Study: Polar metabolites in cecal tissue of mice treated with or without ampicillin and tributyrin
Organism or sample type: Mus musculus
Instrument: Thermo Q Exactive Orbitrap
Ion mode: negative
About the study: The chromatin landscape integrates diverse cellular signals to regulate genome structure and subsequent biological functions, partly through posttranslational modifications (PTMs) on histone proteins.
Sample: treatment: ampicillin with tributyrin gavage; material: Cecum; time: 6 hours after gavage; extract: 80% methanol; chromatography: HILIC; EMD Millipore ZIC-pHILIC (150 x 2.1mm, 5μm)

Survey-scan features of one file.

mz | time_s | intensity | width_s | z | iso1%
145.052 | 936 | 1.5e5 | 7 | - | -
264.072 | 936 | 1.3e5 | 18 | - | -
124.040 | 936 | 8.6e4 | 20 | - | -
133.027 | 936 | 6.9e4 | 16 | - | -
99.020 | 936 | 6.2e4 | 16 | - | -
91.030 | 936 | 5.7e4 | 5 | - | -
777.177 | 936 | 4.9e5 | 14 | 1 | 31
573.148 | 936 | 2.3e5 | 16 | 1 | 23
831.263 | 936 | 1.4e5 | 13 | 1 | 29
804.219 | 936 | 1.3e5 | 14 | 1 | 32
821.225 | 936 | 1.2e5 | 14 | 1 | 36
607.137 | 936 | 1.1e5 | 20 | - | -
572.153 | 936 | 7.2e4 | 18 | - | -
115.004 | 938 | 4.0e5 | 18 | - | -
382.102 | 938 | 1.2e5 | 27 | - | -
290.099 | 938 | 1.1e5 | 16 | 1 | 16
774.190 | 938 | 3.0e5 | 16 | 1 | 33
678.210 | 938 | 2.5e5 | 13 | 1 | 34
487.100 | 938 | 2.0e5 | 14 | 1 | 17
605.194 | 938 | 1.5e5 | 14 | 1 | 24
592.156 | 938 | 1.3e5 | 20 | 1 | 29
709.205 | 938 | 5.3e4 | 18 | 1 | 32
130.051 | 940 | 3.2e5 | 22 | 1 | 8
114.020 | 940 | 2.7e5 | 18 | - | -
193.050 | 940 | 2.2e5 | 22 | 1 | 13
217.035 | 940 | 1.7e5 | 14 | - | -
294.083 | 940 | 1.0e5 | 18 | - | -
517.178 | 940 | 4.1e5 | 18 | 1 | 22
533.106 | 940 | 4.1e5 | 14 | 1 | 18
777.209 | 940 | 2.6e5 | 11 | 1 | 23
798.252 | 940 | 7.0e4 | 14 | 1 | 42
177.040 | 941 | 2.8e5 | 66 | - | -
226.036 | 941 | 2.6e5 | 14 | 1 | 14
156.030 | 941 | 5.9e4 | 16 | - | -
138.020 | 941 | 5.5e4 | 76 | - | -
861.273 | 942 | 6.9e4 | 20 | 1 | 39
273.038 | 943 | 2.4e5 | 14 | - | -
72.993 | 943 | 1.9e5 | 9 | - | -
198.041 | 943 | 6.3e4 | 16 | - | -
753.154 | 943 | 6.3e4 | 9 | 1 | 32
